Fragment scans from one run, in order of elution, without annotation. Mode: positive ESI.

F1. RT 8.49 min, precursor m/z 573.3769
-----
569.667,846
559.422,769
557.289,885
555.256,673
553.443,769
552.357,712
529.289,789
464.689,1000
459.167,712
439.139,596
394.792,943
362.234,692
321.071,769
185.111,769
175.164,1000
-----

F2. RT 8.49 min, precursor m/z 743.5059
-----
741.476,200
740.457,89
702.872,89
696.013,113
695.708,94
631.417,91
630.411,121
625.258,89
618.401,117
617.399,498
616.574,85
616.393,1000
616.006,89
615.477,96
615.380,85
614.372,143
571.445,83
559.429,123
535.853,98
519.338,106
518.361,102
505.366,85
405.275,102
394.076,91
278.169,102
251.100,94
234.106,106
213.123,94
-----

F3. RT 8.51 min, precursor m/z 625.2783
-----
566.251,220
565.242,898
559.399,226
558.393,867
557.388,949
549.251,322
547.237,424
539.261,503
538.260,782
537.251,452
527.392,311
521.256,811
509.219,477
504.248,271
503.247,692
495.268,314
494.264,356
493.259,568
492.214,658
477.273,271
475.249,203
467.243,257
466.239,958
465.230,850
453.227,223
452.212,441
451.214,1000
422.250,288
-----

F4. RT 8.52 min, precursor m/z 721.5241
-----
717.432,563
704.494,459
617.376,479
561.456,594
486.341,469
484.344,1000
339.226,948
337.283,438
325.211,666
325.075,531
312.241,708
311.230,427
311.086,469
298.233,479
297.209,750
283.127,573
270.250,427
251.031,417
242.173,760
238.180,677
224.203,687
219.145,563
207.211,459
194.121,636
184.139,417
161.140,438
133.062,500
100.109,500
-----

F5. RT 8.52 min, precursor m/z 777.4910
-----
775.482,577
763.514,204
745.481,219
744.612,214
652.388,480
651.375,985
650.378,1000
599.433,214
597.432,194
565.306,219
554.331,199
553.323,281
551.283,209
551.189,326
471.273,214
467.797,240
462.226,235
429.225,219
337.138,204
325.234,204
291.202,230
286.008,240
262.196,189
233.087,194
219.174,204
184.073,250
159.125,265
158.970,189
-----

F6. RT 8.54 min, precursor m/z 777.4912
-----
775.461,96
766.374,51
749.694,42
747.483,44
684.266,43
664.417,40
663.414,49
652.390,71
651.376,307
650.378,1000
635.955,45
609.234,41
553.331,102
538.265,56
467.272,46
463.198,40
413.210,54
383.224,41
380.245,46
373.272,42
333.199,45
315.186,40
285.247,44
278.168,77
274.223,42
193.081,40
167.073,42
109.109,44
-----

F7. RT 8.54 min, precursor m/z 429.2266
-----
429.221,1000
427.405,37
427.298,32
427.235,42
407.223,50
401.209,49
363.774,38
332.139,39
326.239,42
280.178,40
226.958,49
223.099,49
182.989,43
180.090,41
175.106,39
170.104,40
107.075,38
-----

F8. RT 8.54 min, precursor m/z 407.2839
-----
405.287,83
390.286,52
389.330,57
389.266,119
317.196,56
314.131,57
238.152,57
236.197,65
225.111,222
223.111,52
220.145,52
212.212,52
208.146,54
208.105,251
207.100,762
205.153,91
198.136,59
197.112,54
194.088,318
193.085,1000
178.093,77
177.087,209
164.080,275
140.078,57
139.972,75
112.081,65
105.064,61
97.063,70
-----

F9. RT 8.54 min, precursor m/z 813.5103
-----
780.506,189
779.494,258
765.443,235
744.494,223
743.493,1000
732.426,185
693.428,273
667.407,500
655.385,277
654.386,254
653.378,450
651.414,265
641.391,196
598.386,235
551.278,254
541.301,212
533.250,204
496.552,185
470.283,242
469.273,369
423.251,177
422.228,177
362.932,277
226.954,227
225.053,177
207.104,385
167.106,219
119.090,204
-----

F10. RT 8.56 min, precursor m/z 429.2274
-----
427.321,871
427.282,611
427.239,593
426.307,648
413.196,778
388.254,685
387.175,1000
368.175,833
349.264,815
319.206,741
301.139,833
282.116,722
242.155,704
226.951,666
159.092,1000
-----

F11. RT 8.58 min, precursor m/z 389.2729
-----
387.291,67
387.249,123
385.244,68
379.713,70
371.240,73
363.879,68
362.303,105
340.063,73
305.181,74
304.247,68
303.223,68
301.179,239
277.210,78
275.159,65
264.165,88
263.161,1000
262.155,67
261.174,65
260.177,304
259.141,96
252.098,65
194.114,132
193.120,226
188.987,67
155.128,70
149.024,73
135.122,67
121.029,68
-----

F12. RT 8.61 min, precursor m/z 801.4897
-----
799.457,537
798.552,573
783.486,537
783.441,600
757.453,582
755.429,1000
735.433,546
706.379,618
691.383,464
674.403,455
673.397,491
634.367,491
633.355,655
553.279,500
503.328,445
491.262,955
431.218,527
425.214,582
373.160,445
362.935,518
347.217,464
340.140,655
339.142,682
315.098,573
270.973,445
226.952,445
185.049,464
90.093,527
-----

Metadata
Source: Cyanobacteria
Instrument: maXis
Study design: A library of chromatographic fractions from cyanobacteria collections was profiled by LC-MS/MS for molecular networking and natural product discovery. Runs are plate-well fractions plus DMSO and solvent blanks; no treatment comparison is designed.
Preparation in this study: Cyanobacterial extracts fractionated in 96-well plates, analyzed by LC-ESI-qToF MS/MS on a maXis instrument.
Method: LC-ESI-qToF MS/MS, maXis
Data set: Cyanobacteria
